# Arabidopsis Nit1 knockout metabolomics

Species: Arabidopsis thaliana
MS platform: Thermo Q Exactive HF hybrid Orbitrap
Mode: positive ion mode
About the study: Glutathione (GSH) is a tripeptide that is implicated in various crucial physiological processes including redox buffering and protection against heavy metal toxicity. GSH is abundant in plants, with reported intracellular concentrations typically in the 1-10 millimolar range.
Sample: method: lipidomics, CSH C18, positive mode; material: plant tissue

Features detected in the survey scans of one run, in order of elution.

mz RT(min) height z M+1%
188.6368 4.16 1.1e6 - -
143.6202 4.16 9.0e5 - -
188.8822 4.16 8.5e5 - -
190.8850 4.16 8.1e5 - -
159.0306 4.16 8.1e5 - -
186.3723 4.16 6.2e5 - -
143.6237 4.16 5.9e5 - -
188.8875 4.16 5.5e5 - -
214.1058 4.16 5.0e5 - -
186.3773 4.16 4.7e5 - -
186.6235 4.16 3.3e5 - -
489.2617 4.17 4.8e5 - -
686.4758 4.18 2.4e6 1 36
538.3683 4.18 4.9e5 - -
810.5402 4.19 8.1e5 - -
435.3604 4.19 7.3e5 - -
447.3476 4.19 6.2e5 - -
772.5474 4.19 1.2e6 - -
604.4931 4.19 1.2e6 - -
731.5106 4.19 1.2e6 - -
353.2691 4.19 5.0e5 - -
279.1503 4.19 3.3e5 - -
749.5198 4.20 3.5e6 1 53
788.5454 4.20 3.1e6 1 47
191.8896 4.20 3.0e6 - -
337.2741 4.20 2.8e6 1 29
599.5043 4.20 2.5e6 1 38
787.4773 4.20 1.9e6 1 43
836.6272 4.20 1.3e6 1 46
146.8641 4.20 1.2e6 - -
822.5669 4.20 7.8e5 - -
146.8677 4.20 7.7e5 - -
192.1398 4.20 6.7e5 - -
340.3581 4.20 4.0e5 - -
147.1154 4.20 3.5e5 - -
1031.7219 4.20 3.3e5 - -
307.2272 4.21 2.3e6 - -
159.0112 4.21 7.6e5 - -
547.4726 4.22 4.4e5 - -
780.1729 4.24 3.1e6 - -
124.9999 4.24 1.4e6 - -
257.2113 4.24 3.8e6 - -
781.9602 4.24 1.5e6 - -
195.8876 4.24 5.5e5 - -
803.5371 4.25 2.7e6 1 24
439.3789 4.25 2.2e6 - -
961.5885 4.27 2.6e6 - -
239.1538 4.27 9.6e5 - -
686.4768 4.27 3.6e6 1 43
754.5411 4.27 2.0e6 - -
451.3578 4.28 2.1e6 - -
353.2689 4.28 6.0e5 - -
337.2742 4.29 3.2e6 - -
333.2428 4.29 3.1e6 - -
757.5250 4.29 3.0e6 1 53
153.3718 4.29 2.2e6 - -
503.3737 4.29 1.8e6 - -
862.6416 4.29 1.6e6 - -
543.4054 4.29 1.4e6 - -
497.3105 4.29 1.3e6 - -
153.6188 4.29 1.2e6 - -
529.3893 4.29 6.9e5 - -
153.3678 4.29 2.8e6 - -
792.1613 4.29 2.7e6 - -
261.2215 4.29 1.4e6 - -
517.3900 4.29 1.3e6 - -
153.6224 4.29 1.1e6 - -
813.4935 4.29 7.4e5 - -
792.9702 4.30 2.1e6 1 30
417.3155 4.32 1.6e6 - -
630.5091 4.32 1.5e6 - -
863.6462 4.32 1.2e6 - -
215.0878 4.32 7.9e5 - -
819.5724 4.32 3.7e6 - -
304.2144 4.32 1.2e6 - -
143.3727 4.32 5.8e5 - -
961.5884 4.32 5.2e5 - -
425.8018 4.33 3.7e6 2 56
190.6287 4.33 1.1e6 - -
143.3694 4.33 9.3e5 - -
190.6339 4.33 6.2e5 - -
918.6158 4.33 7.8e5 - -
767.4849 4.34 2.3e6 1 59
190.8799 4.34 4.5e5 - -
790.5620 4.35 2.2e6 - -
447.3477 4.35 1.8e6 - -
143.8734 4.35 9.8e5 - -
857.5168 4.35 8.9e5 1 31
556.4583 4.35 8.2e5 - -
213.1365 4.35 7.7e5 - -
771.5645 4.35 7.0e5 - -
201.6392 4.35 6.3e5 - -
143.8767 4.35 6.2e5 - -
919.6209 4.35 5.7e5 - -
209.0811 4.35 5.3e5 - -
880.5937 4.35 5.1e5 - -
213.1424 4.35 4.3e5 - -
587.4673 4.35 4.3e5 - -
208.8804 4.35 3.3e5 - -
232.1199 4.37 1.3e6 - -
